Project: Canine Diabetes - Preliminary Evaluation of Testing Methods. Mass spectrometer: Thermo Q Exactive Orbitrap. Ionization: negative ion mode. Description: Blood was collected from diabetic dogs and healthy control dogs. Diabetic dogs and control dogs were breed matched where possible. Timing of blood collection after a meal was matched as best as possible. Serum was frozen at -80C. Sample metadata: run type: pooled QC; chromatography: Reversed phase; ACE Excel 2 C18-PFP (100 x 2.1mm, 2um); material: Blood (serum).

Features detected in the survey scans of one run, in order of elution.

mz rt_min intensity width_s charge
252.9790 0.63 1.7e5 1 -
414.9552 0.63 1.7e5 2 -
140.0009 0.63 1.6e5 5 -
155.0286 0.63 1.1e5 1 -
330.9971 0.63 1.1e5 1 -
122.9913 0.63 9.5e4 2 -
281.9986 0.63 9.3e4 1 -
308.9893 0.63 8.6e4 1 -
256.9820 0.63 7.8e4 1 -
326.9729 0.63 7.7e4 4 -
362.9436 0.63 7.6e4 2 -
180.9234 0.63 7.3e4 4 -
257.9860 0.63 6.6e4 1 -
450.9984 0.63 6.3e4 4 -
317.1344 0.63 6.3e4 1 -
503.0129 0.63 5.1e4 2 -
236.0044 0.63 4.7e4 2 -
333.1080 0.63 4.5e4 1 -
376.9737 0.63 4.5e4 4 -
466.9719 0.63 4.5e4 1 -
516.9665 0.63 4.0e4 1 -
310.9994 0.64 1.9e5 4 -
213.9968 0.64 1.8e5 4 -
354.9907 0.64 1.3e5 4 -
346.9699 0.64 1.2e5 4 -
332.9830 0.64 1.2e5 3 -
494.9845 0.64 1.1e5 4 -
206.9839 0.64 1.1e5 2 -
397.9799 0.64 1.0e5 4 -
360.9987 0.64 9.8e4 4 -
258.9984 0.64 9.0e4 4 -
294.0253 0.64 8.8e4 4 -
138.9967 0.64 8.4e4 4 -
500.9929 0.64 7.9e4 3 -
375.9977 0.64 7.7e4 1 -
314.9969 0.64 7.7e4 2 -
301.9762 0.64 7.3e4 4 -
368.0218 0.64 7.2e4 3 -
264.9953 0.64 7.0e4 4 -
330.9710 0.64 6.0e4 1 -
426.9729 0.64 5.5e4 3 -
435.0248 0.64 5.0e4 2 -
379.0005 0.64 4.8e4 3 -
510.9575 0.64 4.8e4 2 -
295.0394 0.64 4.7e4 2 -
370.9642 0.64 4.3e4 1 -
333.9980 0.64 4.2e4 3 -
350.9725 0.64 4.2e4 2 -
391.9710 0.64 4.1e4 1 -
218.9943 0.64 4.0e4 1 -
518.9852 0.64 4.0e4 1 -
309.9993 0.64 3.9e4 4 -
192.0034 0.64 3.8e4 2 -
274.9728 0.64 3.6e4 3 -
317.0087 0.64 2.2e5 4 -
334.9980 0.64 1.6e5 3 -
387.0101 0.64 1.3e5 3 -
437.0097 0.64 7.6e4 3 -
419.0206 0.64 7.2e4 3 -
489.0245 0.64 6.5e4 3 -
347.0529 0.64 6.1e4 3 -
367.0070 0.64 5.8e4 3 -
298.9587 0.64 5.8e4 2 -
402.9860 0.64 5.6e4 3 -
175.0047 0.64 5.2e4 4 -
434.9952 0.64 4.8e4 2 -
369.1482 0.64 3.8e4 1 -
242.0240 0.64 3.5e4 3 -
423.0508 0.64 1.9e5 3 -
421.0350 0.64 1.2e5 3 -
370.0374 0.64 9.6e4 3 -
384.9957 0.64 9.4e4 3 -
454.9993 0.64 7.7e4 2 -
281.9837 0.64 7.1e4 3 -
420.0357 0.64 5.8e4 3 -
114.9899 0.64 5.5e4 4 -
467.0544 0.64 4.5e4 2 -
506.0086 0.64 3.8e4 1 -
154.9701 0.64 3.6e4 1 -
422.0507 0.65 1.2e5 3 -
473.0491 0.65 7.6e4 3 -
598.0854 0.65 6.1e4 2 -
593.0556 0.65 4.2e4 2 -
483.0268 0.65 3.9e4 2 -
293.0111 0.65 3.6e4 4 -
283.9999 0.65 2.1e5 3 -
371.0364 0.65 2.0e5 3 -
508.0280 0.65 1.9e5 2 -
439.0242 0.65 1.7e5 3 -
577.0161 0.65 1.3e5 2 -
114.9363 0.65 1.2e5 2 -
769.0963 0.65 1.2e5 2 -
629.0298 0.65 1.1e5 2 -
248.9603 0.65 8.3e4 4 -
490.0371 0.65 8.2e4 3 -
542.0522 0.65 8.2e4 2 -
576.0153 0.65 6.9e4 1 -
140.0178 0.65 6.6e4 4 -
524.0021 0.65 6.6e4 2 -
399.0668 0.65 6.4e4 2 -
785.0698 0.65 6.3e4 2 -
663.0588 0.65 6.1e4 3 -
732.0540 0.65 6.1e4 2 -
116.9344 0.65 5.7e4 2 -
837.0832 0.65 5.7e4 1 -
709.0953 0.65 5.1e4 1 -
784.0695 0.65 5.1e4 2 -
558.0260 0.65 5.0e4 2 -
265.0093 0.65 5.0e4 2 -
742.0901 0.65 4.5e4 1 -
522.9819 0.65 4.5e4 1 -
871.1163 0.65 3.9e4 2 -
300.9741 0.65 2.1e5 3 -
665.0691 0.65 2.1e5 2 -
648.0943 0.65 1.9e5 2 -
355.0799 0.65 1.8e5 2 -
560.0405 0.65 1.8e5 2 -
664.0674 0.65 1.5e5 2 -
525.0033 0.65 1.5e5 2 -
543.0557 0.65 1.4e5 3 -
612.0539 0.65 1.4e5 2 -
717.0827 0.65 1.4e5 2 -
369.0216 0.65 1.4e5 4 -
113.9890 0.65 1.1e5 5 -
472.9899 0.65 1.1e5 2 -
733.0568 0.65 9.0e4 2 -
681.0426 0.65 8.6e4 2 -
507.0099 0.65 8.3e4 3 -
872.1228 0.65 8.0e4 1 1
559.0285 0.65 7.9e4 3 -
805.1380 0.65 7.6e4 2 -
420.9767 0.65 7.6e4 2 -
578.0928 0.65 7.0e4 2 -
699.1019 0.65 6.9e4 2 2
715.0732 0.65 6.7e4 2 -
821.1087 0.65 6.6e4 2 -
415.0399 0.65 6.6e4 3 -
674.1015 0.65 6.4e4 1 2
767.0871 0.65 6.0e4 2 -
541.0390 0.65 5.7e4 2 -
628.0279 0.65 5.5e4 2 -
794.6049 0.65 5.0e4 1 -
731.0462 0.65 5.0e4 2 -
734.6038 0.65 4.9e4 2 -
368.9617 0.65 4.8e4 2 -
682.5885 0.65 4.5e4 1 -
592.9905 0.65 4.4e4 1 -
493.9835 0.65 4.3e4 4 -
836.0831 0.65 4.3e4 1 -
838.1287 0.65 3.9e4 1 -
163.9985 0.66 2.2e5 3 -
527.0849 0.66 1.7e5 3 -
632.1212 0.66 1.7e5 2 -
700.1084 0.66 1.5e5 2 -
456.0152 0.66 1.5e5 2 -
459.1040 0.66 1.5e5 2 -
564.1339 0.66 1.4e5 2 -
318.0245 0.66 1.2e5 3 -
404.0032 0.66 1.1e5 2 -
752.1224 0.66 1.1e5 2 2
768.0947 0.66 1.0e5 2 -
647.0875 0.66 1.0e5 2 -
231.9860 0.66 9.8e4 3 -
371.0550 0.66 9.7e4 1 -
526.0777 0.66 9.0e4 3 -
128.9597 0.66 8.9e4 2 -
804.1353 0.66 8.3e4 2 2
594.0660 0.66 7.7e4 2 -
611.0430 0.66 7.5e4 2 -
700.6101 0.66 6.4e4 2 -
680.0424 0.66 5.9e4 2 -
786.1154 0.66 5.0e4 1 2
760.1090 0.66 4.9e4 1 2
524.0628 0.66 4.3e4 2 -
610.0401 0.66 4.3e4 2 -
640.1060 0.66 4.3e4 1 2
645.0038 0.66 4.1e4 2 -
783.0614 0.66 3.7e4 1 -
714.0672 0.66 3.6e4 1 -
512.1204 0.66 2.4e5 2 -
633.1226 0.66 2.2e5 2 1
701.1102 0.66 1.7e5 2 -
407.0927 0.66 1.4e5 2 -
491.0406 0.66 1.4e5 3 -
685.1372 0.66 1.4e5 2 -
595.0706 0.66 1.3e5 2 -
753.1249 0.66 1.2e5 2 -
716.0808 0.66 1.1e5 2 -
631.1145 0.66 9.6e4 2 -
474.0638 0.66 9.5e4 3 -
563.1264 0.66 8.0e4 2 -
820.1082 0.66 7.0e4 2 2
819.1005 0.66 6.3e4 1 -
616.1461 0.66 6.1e4 2 -
718.1300 0.66 6.1e4 1 -
708.0947 0.66 5.9e4 2 -
856.1490 0.66 5.5e4 2 -
351.9870 0.66 5.5e4 2 -
726.1162 0.66 5.3e4 2 2
778.1288 0.66 5.3e4 2 2
692.6236 0.66 4.7e4 1 2
788.1615 0.66 4.4e4 2 1
669.1640 0.66 4.0e4 1 -
565.1351 0.66 1.7e5 2 1
355.0631 0.66 1.6e5 3 -
579.0984 0.66 1.3e5 2 -
319.0400 0.66 1.2e5 2 -
684.1352 0.66 1.1e5 2 -
511.1132 0.66 9.6e4 2 -
345.0245 0.66 9.4e4 4 -
354.0632 0.66 9.1e4 3 -
617.1480 0.66 8.4e4 2 -
438.0244 0.66 7.7e4 3 -
751.1158 0.66 6.1e4 2 -
683.1318 0.66 6.0e4 2 -
525.0671 0.66 5.8e4 3 -
121.0298 0.66 5.8e4 10 -
510.1062 0.66 5.6e4 2 -
666.6156 0.66 5.5e4 2 -
386.0112 0.66 5.2e4 2 -
924.1380 0.66 5.0e4 1 -
417.0065 0.66 4.9e4 3 -
650.0995 0.66 4.5e4 2 -
750.1086 0.66 4.3e4 1 -
803.1291 0.66 4.3e4 2 -
648.5954 0.66 4.1e4 2 -
302.0503 0.67 1.8e5 3 -
407.0772 0.67 1.3e5 3 -
406.0761 0.67 8.9e4 3 -
458.0910 0.67 7.2e4 2 -
737.1512 0.67 6.9e4 2 -
736.1489 0.67 6.6e4 2 -
316.0081 0.67 6.5e4 4 -
484.0191 0.67 5.2e4 3 -
404.0613 0.67 5.0e4 2 -
857.1526 0.67 4.9e4 1 -
577.0833 0.67 4.9e4 2 -
658.1309 0.67 4.5e4 1 -
451.0817 0.67 4.0e4 3 -
645.0694 0.67 3.7e4 2 -
98.0068 0.67 3.6e4 3 -
249.0355 0.67 1.7e5 3 -
243.0249 0.67 1.3e5 4 -
485.0204 0.67 7.6e4 4 -
352.0480 0.67 6.9e4 2 -
363.0259 0.67 6.4e4 3 -
630.1099 0.67 6.0e4 2 -
410.9995 0.67 5.6e4 4 -
668.1608 0.67 4.6e4 1 -
403.0471 0.67 4.3e4 2 -
488.0226 0.67 4.3e4 3 -
191.0103 0.67 1.5e5 4 -
175.0400 0.67 1.3e5 4 -
362.1171 0.67 7.8e4 2 -
227.0539 0.67 6.7e4 3 -
193.0072 0.67 5.7e4 2 -
478.0102 0.67 4.7e4 3 -
279.0672 0.67 4.5e4 3 -
179.9812 0.67 4.0e4 1 -
417.0392 0.67 3.8e4 1 -
190.0090 0.67 3.7e4 3 -
301.0350 0.68 2.4e5 4 -
353.0477 0.68 1.6e5 3 -
324.1188 0.68 1.2e5 1 -
310.1033 0.68 9.1e4 2 -
479.0105 0.68 9.1e4 4 -
212.0842 0.68 8.9e4 2 -
375.9979 0.68 8.6e4 2 -
405.0607 0.68 8.5e4 3 -
300.0344 0.68 8.4e4 4 -
376.1325 0.68 8.1e4 1 -
192.0145 0.68 6.4e4 4 -
171.0288 0.68 5.7e4 4 -
428.1460 0.68 5.2e4 1 -
392.1066 0.68 4.9e4 1 -
414.1308 0.68 4.2e4 1 -
471.0351 0.68 4.0e4 3 -
272.1053 0.68 1.6e5 2 -
382.0059 0.68 1.3e5 4 -
242.0129 0.68 1.3e5 4 -
224.0390 0.68 1.1e5 2 -
276.0518 0.68 1.0e5 1 -
258.0895 0.68 1.0e5 2 -
349.0513 0.68 8.2e4 1 -
125.0068 0.68 7.8e4 5 -
197.0079 0.68 7.8e4 4 -
383.1109 0.68 6.7e4 1 -
168.9966 0.68 6.6e4 5 -
119.0147 0.68 5.6e4 4 -
365.0256 0.68 5.2e4 1 -
401.0653 0.68 4.8e4 1 -
340.0926 0.68 4.4e4 1 -
282.9993 0.68 4.2e4 2 -
380.0778 0.68 4.0e4 1 -
152.0176 0.68 3.9e4 4 -
274.0634 0.68 3.8e4 1 -
399.9846 0.68 3.8e4 2 -
218.9945 0.68 3.6e4 1 -
155.0287 0.68 1.8e5 1 -
189.9990 0.68 1.3e5 5 -
260.0764 0.68 1.3e5 1 -
114.0020 0.68 1.3e5 2 -
331.0962 0.68 1.0e5 1 -
241.0101 0.68 9.2e4 3 -
178.0344 0.68 9.1e4 1 -
328.0646 0.68 7.3e4 1 -
313.0119 0.68 6.1e4 1 -
260.9972 0.68 5.6e4 3 -
154.9703 0.68 4.7e4 1 -
381.1595 0.68 4.5e4 1 -
364.1041 0.68 4.4e4 1 -
288.0793 0.68 4.3e4 1 -
208.0626 0.69 2.5e5 1 -
279.9944 0.69 2.4e5 2 -
279.0820 0.69 2.1e5 2 -
103.0147 0.69 1.9e5 4 -
277.1316 0.69 1.7e5 2 -
297.0381 0.69 1.4e5 2 -
126.0206 0.69 9.3e4 2 -
329.1456 0.69 8.6e4 1 -
142.0051 0.69 7.6e4 3 -
196.0074 0.69 7.2e4 3 -
276.9674 0.69 6.6e4 2 -
188.0001 0.69 6.5e4 2 -
160.0702 0.69 6.5e4 2 -
312.0899 0.69 6.1e4 1 -
222.0499 0.69 5.4e4 1 -
347.0700 0.69 5.1e4 1 -
188.9946 0.69 4.9e4 1 -
344.9545 0.69 4.8e4 1 -
236.0651 0.69 4.7e4 2 -
328.9822 0.69 4.6e4 2 -
207.0617 0.69 4.4e4 1 -
329.0803 0.69 4.0e4 1 -
399.0842 0.69 3.9e4 1 -
299.0864 0.69 1.5e5 2 -
323.0717 0.69 1.1e5 2 -
93.9949 0.69 9.8e4 2 -
295.0551 0.69 7.6e4 2 -
155.0481 0.69 6.8e4 1 -
184.0875 0.69 6.6e4 1 -
354.1787 0.69 6.1e4 1 -
335.0198 0.69 6.0e4 2 -
293.1055 0.69 5.9e4 1 -
280.0482 0.69 5.7e4 1 -
264.0812 0.69 4.9e4 2 -
341.0275 0.69 4.8e4 1 -
284.9389 0.69 4.5e4 1 -
226.0675 0.69 4.1e4 1 -
258.0607 0.69 3.7e4 1 -
296.9413 0.69 3.7e4 1 -
270.1102 0.69 3.6e4 1 -
339.0456 0.69 3.5e4 1 -
290.1365 0.69 2.2e5 1 -
114.0196 0.69 1.8e5 3 -
190.0521 0.69 1.8e5 1 -
306.1134 0.69 1.5e5 1 -
269.1081 0.69 1.1e5 1 -
317.0631 0.69 1.1e5 2 -
148.9832 0.69 1.0e5 2 -
74.0241 0.69 6.3e4 2 -
240.9269 0.69 6.1e4 2 -
146.0201 0.69 6.0e4 1 -
248.0893 0.69 5.8e4 1 -
242.0656 0.69 5.3e4 1 -
99.0197 0.69 4.6e4 2 -
215.0887 0.69 4.3e4 2 -
292.9413 0.69 4.2e4 2 -
122.0081 0.69 4.0e4 1 -
324.9626 0.69 3.9e4 2 -
218.9631 0.70 2.4e5 2 -
148.9546 0.70 2.1e5 3 -
277.1128 0.70 2.1e5 1 -
310.9021 0.70 2.0e5 2 1
188.9130 0.70 1.6e5 2 -
256.9554 0.70 1.5e5 2 -
88.9651 0.70 1.5e5 4 -
316.0144 0.70 1.1e5 1 -
103.0035 0.70 9.8e4 4 -
243.0413 0.70 9.3e4 2 -
206.0256 0.70 9.3e4 1 -
241.0917 0.70 8.4e4 2 -
402.9287 0.70 8.4e4 2 -
201.9685 0.70 7.9e4 3 -
228.0778 0.70 7.7e4 2 -
340.9302 0.70 7.4e4 1 -
328.9061 0.70 6.8e4 1 -
234.0419 0.70 6.5e4 1 -
275.0889 0.70 6.3e4 2 -
131.0826 0.70 6.3e4 1 -
292.8913 0.70 6.0e4 1 -
219.0099 0.70 5.9e4 1 -
297.9722 0.70 5.9e4 1 -
370.8684 0.70 5.6e4 2 -
278.9301 0.70 5.2e4 1 -
102.0195 0.70 4.9e4 3 -
226.0188 0.70 4.9e4 1 -
344.9048 0.70 4.8e4 1 -
235.0579 0.70 4.8e4 1 -
173.9573 0.70 4.7e4 1 -
